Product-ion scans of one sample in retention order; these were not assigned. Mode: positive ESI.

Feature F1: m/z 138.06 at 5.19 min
(119.972;100)
(95.931;92)
(96.902;50)
(110.002;44)
(81.971;21)
(120.956;18)
(108.106;18)
(71.924;15)
(69.965;13)
(94.887;12)
(109.145;11)
(111.036;10)
(68.954;8)
(118.907;7)
(135.985;5)
(93.926;5)
(80.985;4)
(98.056;4)
(67.041;2)

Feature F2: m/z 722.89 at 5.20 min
(704.883;100)
(703.986;61)
(687.109;27)
(686.126;27)
(713.637;21)
(408.185;14)
(669.099;13)
(678.051;13)
(661.229;13)
(678.960;12)
(677.119;9)
(634.069;9)
(560.586;9)
(537.002;8)
(705.898;8)
(558.231;7)
(445.150;7)
(475.142;5)
(571.074;5)
(597.156;5)
(679.462;5)
(566.382;5)
(515.725;4)
(643.280;4)
(329.376;4)
(607.138;4)
(702.845;4)
(334.053;4)
(650.697;4)
(659.147;4)
(673.177;4)
(406.017;4)
(437.390;3)
(512.661;3)
(582.136;3)
(640.365;3)

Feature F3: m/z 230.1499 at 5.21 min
(212.000;100)
(113.888;43)
(170.036;26)
(125.883;21)
(96.932;19)
(213.086;16)
(194.046;16)
(83.896;11)
(95.869;11)
(111.896;10)
(102.044;9)
(188.058;8)
(152.106;8)
(201.994;8)
(184.054;7)
(107.954;6)
(186.087;6)
(154.119;5)
(111.030;5)
(153.080;5)
(127.003;4)
(125.071;4)
(144.041;4)
(84.872;4)
(185.145;4)
(170.982;4)
(167.991;4)
(166.134;3)
(127.981;3)
(71.941;3)
(198.051;3)
(86.981;3)
(140.155;3)
(98.052;3)
(148.051;3)
(110.042;2)

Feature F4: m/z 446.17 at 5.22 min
(428.121;100)
(428.949;61)
(410.900;35)
(402.168;22)
(410.143;15)
(384.139;11)
(400.902;9)
(400.131;9)
(383.029;8)
(426.998;7)
(392.903;6)
(403.274;6)
(356.189;5)
(430.201;5)
(382.182;5)
(372.114;5)
(386.268;5)
(365.101;4)
(418.153;3)
(366.129;3)
(358.109;3)
(398.922;3)
(416.400;3)
(330.181;3)
(285.167;3)
(292.238;3)
(373.233;2)
(424.067;2)
(370.077;2)
(368.141;2)
(357.329;2)
(339.065;2)
(395.011;2)
(286.128;2)
(385.035;2)
(374.275;2)

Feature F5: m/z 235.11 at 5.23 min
(217.053;100)
(179.066;18)
(191.051;12)
(188.976;9)
(192.947;7)
(217.974;5)
(175.057;5)
(190.204;4)
(207.096;4)
(176.125;3)
(199.150;3)
(205.081;2)

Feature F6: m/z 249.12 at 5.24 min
(231.020;100)
(232.022;12)
(202.987;12)
(205.092;7)
(221.038;6)
(230.053;5)
(217.120;5)
(204.164;5)
(207.036;4)
(189.044;4)
(206.076;3)
(213.034;3)
(193.003;3)
(180.173;3)
(178.108;3)
(239.918;2)
(187.082;2)
(175.201;2)

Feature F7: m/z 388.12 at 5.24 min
(370.108;100)
(371.028;39)
(353.055;18)
(344.307;16)
(352.079;13)
(343.071;10)
(342.078;9)
(369.340;8)
(326.145;5)
(360.322;5)
(334.235;4)
(287.952;3)
(329.169;3)
(308.096;3)
(314.350;3)
(324.006;3)
(306.029;3)
(328.063;3)
(346.229;3)
(290.115;2)
(259.311;2)
(343.778;2)
(340.082;2)

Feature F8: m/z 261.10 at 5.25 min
(219.042;100)
(243.043;75)
(215.061;20)
(242.023;19)
(217.009;17)
(233.066;14)
(244.005;12)
(175.164;11)
(218.046;7)
(173.112;6)
(229.026;5)
(216.040;5)
(201.064;5)
(232.192;4)
(187.229;4)
(189.041;4)
(203.148;4)
(200.007;4)
(225.136;4)
(205.117;3)
(191.078;3)
(176.083;3)
(179.059;3)
(165.059;3)
(231.190;3)
(202.048;3)
(172.141;2)

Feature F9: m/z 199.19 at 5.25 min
(180.989;100)
(153.140;27)
(171.036;16)
(163.002;15)
(157.957;14)
(157.037;12)
(139.098;12)
(182.067;11)
(115.988;10)
(167.120;10)
(80.901;8)
(84.018;8)
(98.030;7)
(124.973;6)
(121.992;6)
(94.902;6)
(86.065;6)
(137.065;6)
(154.965;6)
(154.164;6)
(83.033;5)
(113.923;5)
(141.068;5)
(70.002;5)
(110.953;5)
(121.047;4)
(112.094;4)
(125.964;3)
(128.982;3)
(109.919;3)
(97.008;3)
(92.963;3)
(169.847;3)
(107.006;3)
(70.957;3)
(139.966;3)

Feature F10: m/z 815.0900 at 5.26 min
(797.251;100)
(779.206;47)
(796.156;44)
(796.713;25)
(408.880;19)
(675.157;19)
(679.942;17)
(488.844;17)
(519.768;17)
(235.755;16)
(588.381;15)
(784.348;15)
(753.396;15)
(532.001;14)
(791.175;13)
(663.074;12)
(770.366;12)
(475.972;12)
(664.407;12)
(463.150;12)
(507.439;12)
(467.074;12)
(461.400;11)
(550.499;11)
(367.174;11)
(592.367;11)
(387.145;11)
(677.696;10)
(701.158;10)
(414.418;9)
(342.030;9)
(371.869;9)
(527.319;8)
(368.075;8)
(673.000;8)
(683.227;8)

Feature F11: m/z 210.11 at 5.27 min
(192.057;100)
(150.030;22)
(193.037;9)
(164.071;9)
(182.016;7)
(167.947;5)
(178.082;3)
(166.091;3)
(194.937;2)

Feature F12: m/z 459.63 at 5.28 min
(441.065;100)
(442.163;85)
(423.949;24)
(415.188;17)
(423.041;17)
(416.082;14)
(424.940;13)
(414.093;12)
(412.922;11)
(443.101;10)
(398.180;8)
(405.074;5)
(396.997;5)
(407.130;4)
(379.022;4)
(405.987;4)
(396.206;4)
(399.111;3)
(432.178;3)
(229.981;3)
(400.236;3)
(242.214;3)
(430.939;3)
(440.364;3)
(368.897;3)
(388.108;2)
(353.340;2)
(382.166;2)
(361.140;2)
(401.754;2)
(395.188;2)

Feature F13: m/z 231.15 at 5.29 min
(213.016;100)
(203.089;20)
(187.029;18)
(213.896;16)
(185.134;15)
(189.023;15)
(195.073;15)
(171.004;13)
(113.939;13)
(114.898;10)
(127.023;10)
(126.082;8)
(172.182;7)
(123.850;7)
(188.064;7)
(96.865;6)
(202.054;6)
(186.128;6)
(198.969;5)
(155.099;5)
(145.134;5)
(153.121;5)
(128.048;4)
(159.011;4)
(112.039;4)
(161.088;4)
(216.092;4)
(199.988;4)
(84.902;4)
(157.148;4)
(167.218;4)
(190.048;4)
(168.038;4)
(96.035;3)
(83.869;3)
(175.036;3)

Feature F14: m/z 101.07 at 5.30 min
(59.888;100)
(82.917;59)
(58.974;25)
(73.982;13)
(72.946;13)
(83.977;12)
(55.947;4)
(71.984;3)

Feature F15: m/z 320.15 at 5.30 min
(302.095;100)
(284.070;14)
(303.063;12)
(274.186;9)
(258.056;8)
(230.136;6)
(276.205;6)
(292.212;5)
(275.118;4)
(246.164;4)
(260.185;3)
(285.077;3)
(234.276;3)
(278.236;2)

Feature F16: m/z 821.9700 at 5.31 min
(804.191;100)
(802.990;91)
(778.075;41)
(803.685;32)
(777.332;27)
(781.305;25)
(715.166;21)
(741.279;19)
(445.039;19)
(514.613;19)
(786.054;19)
(743.112;18)
(578.127;18)
(694.568;18)
(441.283;16)
(296.253;16)
(737.213;16)
(384.986;16)
(380.365;16)
(735.174;16)
(767.765;15)
(501.185;15)
(437.148;13)
(690.489;13)
(422.133;12)
(553.173;12)
(462.032;12)
(547.055;11)
(724.340;11)
(805.604;11)
(775.088;11)
(758.117;11)
(593.117;11)
(252.114;10)
(703.427;10)
(707.005;10)

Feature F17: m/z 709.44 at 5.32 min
(691.041;100)
(692.187;36)
(665.344;19)
(672.815;19)
(673.404;14)
(647.115;14)
(674.226;10)
(666.232;10)
(690.450;9)
(281.257;9)
(453.199;8)
(629.177;6)
(634.463;6)
(523.241;6)
(285.988;6)
(621.332;6)
(663.297;6)
(645.971;5)
(677.737;5)
(593.023;5)
(677.087;5)
(577.827;4)
(649.945;4)
(645.113;4)
(524.446;4)
(664.008;4)
(649.255;4)
(655.732;4)
(668.881;4)
(487.582;4)
(554.366;4)
(271.279;4)
(445.046;4)
(689.250;4)
(429.052;3)
(489.060;3)

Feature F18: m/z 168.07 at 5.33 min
(125.933;100)
(149.956;82)
(151.067;22)
(139.965;20)
(121.929;10)
(123.890;8)
(126.897;6)
(137.935;6)
(112.067;6)
(124.896;5)
(97.998;5)
(135.913;4)
(107.967;3)
(122.895;3)
(110.148;3)

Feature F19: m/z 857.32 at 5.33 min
(839.110;100)
(838.481;25)
(813.322;21)
(776.826;17)
(490.321;14)
(848.481;13)
(607.329;12)
(754.932;11)
(508.081;11)
(840.006;10)
(795.226;8)
(408.338;8)
(737.969;7)
(636.900;7)
(335.168;7)
(383.094;7)
(503.307;6)
(803.577;6)
(820.944;6)
(474.979;5)
(769.205;5)
(621.111;5)
(499.248;5)
(758.589;5)
(402.148;5)
(304.123;4)
(426.830;4)
(368.121;4)
(488.535;4)
(710.759;4)
(796.201;4)
(439.158;4)
(423.039;4)
(327.877;3)
(374.295;3)
(820.249;3)

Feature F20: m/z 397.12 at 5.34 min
(379.113;100)
(351.079;20)
(360.996;12)
(380.022;10)
(353.078;8)
(335.192;6)
(337.136;5)
(333.135;5)
(365.214;4)
(324.989;3)
(362.151;3)
(350.395;2)
(343.085;2)
(378.187;2)

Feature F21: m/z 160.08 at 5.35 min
(142.008;100)
(117.953;25)
(142.939;23)
(127.880;21)
(114.109;18)
(132.093;17)
(100.032;16)
(126.838;16)
(116.032;10)
(119.061;8)
(71.962;7)
(130.067;6)
(145.041;6)
(99.038;5)
(87.955;5)
(101.061;5)
(137.145;4)
(114.955;4)
(102.039;3)
(57.957;3)
(128.959;3)
(76.029;3)
(143.956;3)
(112.956;2)
(58.949;2)
(157.843;2)
(98.000;2)

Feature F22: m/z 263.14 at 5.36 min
(245.037;100)
(263.143;26)
(219.098;17)
(217.047;16)
(246.060;15)
(235.104;14)
(244.110;9)
(221.032;8)
(203.979;6)
(218.025;6)
(205.050;5)
(253.913;5)
(233.238;5)
(203.068;4)
(227.090;4)
(174.101;4)
(202.044;4)
(220.104;4)
(232.026;3)
(190.977;3)
(189.151;3)
(174.934;3)
(231.086;3)
(176.139;3)
(200.127;3)
(123.098;3)
(198.024;2)
(188.068;2)
(234.148;2)
(178.027;2)
(248.113;2)
(164.090;2)

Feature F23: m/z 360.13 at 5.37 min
(342.052;100)
(343.017;50)
(341.191;21)
(324.071;16)
(324.998;13)
(316.253;13)
(314.106;11)
(315.069;8)
(332.209;6)
(298.216;6)
(296.120;4)
(313.144;4)
(297.041;4)
(331.297;3)
(301.079;3)
(300.275;3)
(350.802;3)
(258.182;3)
(317.215;3)
(306.141;3)
(298.985;3)
(271.197;2)
(328.117;2)
(230.120;2)
(330.190;2)
(272.133;2)
(287.138;2)
(254.214;2)
(323.213;2)

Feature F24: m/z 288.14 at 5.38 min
(270.172;100)
(168.055;54)
(252.094;41)
(234.091;22)
(271.108;9)
(244.062;6)
(151.062;5)
(269.115;5)
(242.095;4)
(138.179;4)
(228.053;3)
(226.112;3)
(136.013;2)
(260.001;2)

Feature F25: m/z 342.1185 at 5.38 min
(324.075;100)
(325.040;23)
(323.175;20)
(296.074;14)
(306.119;11)
(297.124;8)
(298.237;8)
(307.033;7)
(280.032;5)
(282.176;4)
(314.181;4)
(279.030;3)
(295.194;3)
(262.215;2)
(210.135;2)
(278.076;2)
(161.971;2)
(283.082;2)

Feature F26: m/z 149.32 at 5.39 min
(130.949;100)
(121.018;90)
(107.090;22)
(132.989;19)
(122.071;15)
(132.095;14)
(108.081;9)
(93.006;9)
(105.896;8)
(112.893;7)
(81.994;7)
(105.116;5)
(80.876;4)
(119.121;4)
(133.920;4)
(109.113;3)
(115.039;2)
(71.951;2)

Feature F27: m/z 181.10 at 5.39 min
(162.994;100)
(134.989;29)
(153.100;13)
(163.978;10)
(139.022;6)
(139.933;4)
(153.994;3)
(120.888;3)

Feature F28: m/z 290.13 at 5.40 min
(272.078;100)
(168.074;48)
(252.142;31)
(234.219;18)
(271.069;13)
(272.948;13)
(230.110;10)
(246.183;8)
(244.156;7)
(151.126;5)
(254.165;5)
(228.184;5)
(169.065;5)
(216.010;4)
(261.994;4)
(138.142;4)
(253.068;3)
(258.189;3)
(245.212;3)
(254.956;3)
(190.183;3)
(188.062;3)
(136.007;2)
(231.235;2)
(235.143;2)
(226.052;2)
(236.046;2)
(203.070;2)
(174.129;2)

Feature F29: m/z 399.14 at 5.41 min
(381.135;100)
(382.101;20)
(353.037;13)
(362.997;13)
(355.143;10)
(337.056;7)
(363.837;6)
(354.121;6)
(339.140;4)
(362.417;4)
(319.144;4)
(345.262;4)
(356.265;3)
(367.144;3)
(336.126;3)
(335.231;3)
(327.027;3)
(341.070;2)
(371.127;2)
(311.168;2)
(281.195;2)

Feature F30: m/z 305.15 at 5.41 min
(287.115;100)
(288.061;41)
(261.076;38)
(259.092;15)
(286.230;15)
(150.025;12)
(260.094;12)
(269.036;11)
(262.167;10)
(244.075;9)
(244.990;8)
(243.218;8)
(277.137;7)
(231.244;6)
(241.118;6)
(232.266;5)
(246.083;5)
(214.922;5)
(258.048;5)
(227.092;5)
(217.972;4)
(216.060;4)
(204.186;4)
(251.275;3)
(263.957;3)
(240.251;3)
(295.709;3)
(218.920;3)
(242.221;3)
(262.987;3)
(190.957;3)
(214.110;3)
(233.164;3)
(274.939;3)
(206.112;3)
(220.002;2)

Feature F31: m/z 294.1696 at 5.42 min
(276.105;100)
(277.107;17)
(230.127;13)
(250.129;12)
(248.103;12)
(258.246;8)
(275.078;6)
(234.183;5)
(249.115;5)
(232.035;5)
(95.967;3)
(235.034;3)
(251.120;3)
(220.219;3)
(265.985;3)
(207.090;2)
(262.066;2)
(259.020;2)
(252.013;2)
(176.072;2)

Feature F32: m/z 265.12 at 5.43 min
(247.120;100)
(221.041;20)
(219.078;13)
(248.065;10)
(237.150;10)
(229.028;8)
(203.130;7)
(205.093;5)
(223.062;4)
(191.065;4)
(207.188;3)
(201.143;3)
(220.029;3)
(209.022;2)
(222.165;2)
(229.977;2)
(233.089;2)

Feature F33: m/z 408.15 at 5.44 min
(390.095;100)
(391.119;35)
(372.988;12)
(372.019;11)
(328.016;10)
(362.083;10)
(389.242;8)
(364.216;8)
(362.992;7)
(346.251;6)
(380.128;6)
(348.254;5)
(398.696;3)
(232.253;3)
(399.435;2)
(376.109;2)
(250.045;2)
(330.007;2)
(343.943;2)

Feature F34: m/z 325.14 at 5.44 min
(307.087;100)
(269.093;36)
(268.182;31)
(279.075;19)
(308.055;14)
(289.073;11)
(281.246;9)
(263.119;8)
(280.069;6)
(265.061;5)
(293.294;5)
(261.177;5)
(297.190;4)
(238.120;3)
(289.942;3)
(212.044;2)
(224.128;2)
(239.060;2)

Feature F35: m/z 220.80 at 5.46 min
(203.104;100)
(202.071;16)
(175.026;8)
(178.943;5)
(177.079;5)
(176.054;5)
(203.989;4)
(193.042;4)
(164.076;4)
(192.116;4)
(174.047;3)
(178.042;3)
(205.158;3)
(190.000;2)
(160.048;2)
(165.048;2)

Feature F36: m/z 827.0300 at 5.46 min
(809.208;100)
(808.126;55)
(782.234;35)
(783.189;27)
(790.214;25)
(774.239;23)
(738.841;19)
(367.212;14)
(765.359;14)
(745.361;13)
(806.029;13)
(685.252;12)
(810.164;11)
(772.738;10)
(754.501;10)
(745.904;10)
(626.143;9)
(756.161;9)
(589.312;9)
(404.137;9)
(478.311;8)
(700.158;8)
(721.044;8)
(753.398;8)
(551.763;8)
(736.746;7)
(682.984;7)
(524.007;7)
(730.760;6)
(663.102;6)
(799.759;6)
(791.005;6)
(629.368;6)
(520.231;6)
(624.751;5)
(440.178;5)

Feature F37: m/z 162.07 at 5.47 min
(119.941;100)
(118.873;32)
(143.987;5)
(138.016;4)
(71.930;3)
(115.864;2)
(133.981;2)

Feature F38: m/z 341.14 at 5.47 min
(323.044;100)
(322.160;33)
(324.158;19)
(295.181;12)
(305.091;10)
(297.133;9)
(210.210;8)
(296.128;5)
(281.175;5)
(279.109;5)
(313.041;5)
(276.972;4)
(279.818;3)
(192.233;3)
(306.109;2)
(299.172;2)
(331.983;2)
(261.043;2)
(239.119;2)

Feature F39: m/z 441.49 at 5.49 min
(423.094;100)
(424.104;54)
(404.914;17)
(394.966;14)
(406.112;13)
(379.126;10)
(398.064;10)
(397.099;8)
(396.162;7)
(380.215;5)
(381.972;5)
(425.038;4)
(378.088;4)
(413.142;3)
(408.999;3)
(352.096;3)
(387.193;2)
(407.296;2)

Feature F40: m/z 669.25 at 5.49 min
(651.019;100)
(632.977;24)
(652.529;15)
(650.413;11)
(625.319;11)
(652.014;11)
(633.912;11)
(566.084;10)
(626.229;10)
(589.108;9)
(660.322;8)
(607.376;8)
(490.379;6)
(554.356;6)
(542.500;6)
(571.278;6)
(624.226;6)
(552.987;4)
(493.334;4)
(581.266;4)
(604.846;4)
(295.327;4)
(653.915;4)
(640.176;3)
(297.149;3)
(239.091;3)
(577.278;3)
(511.803;3)
(564.907;3)
(452.131;3)
(323.155;3)
(391.272;3)
(546.296;3)
(325.217;3)
(313.255;3)
(623.099;3)

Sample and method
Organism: Ircinia campana
MS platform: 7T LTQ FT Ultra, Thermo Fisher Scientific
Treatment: inhalant reef water
Method: reverse phase LC, positive ESI, FT-ICR
Setting: near-shore hard bottom reef
Material: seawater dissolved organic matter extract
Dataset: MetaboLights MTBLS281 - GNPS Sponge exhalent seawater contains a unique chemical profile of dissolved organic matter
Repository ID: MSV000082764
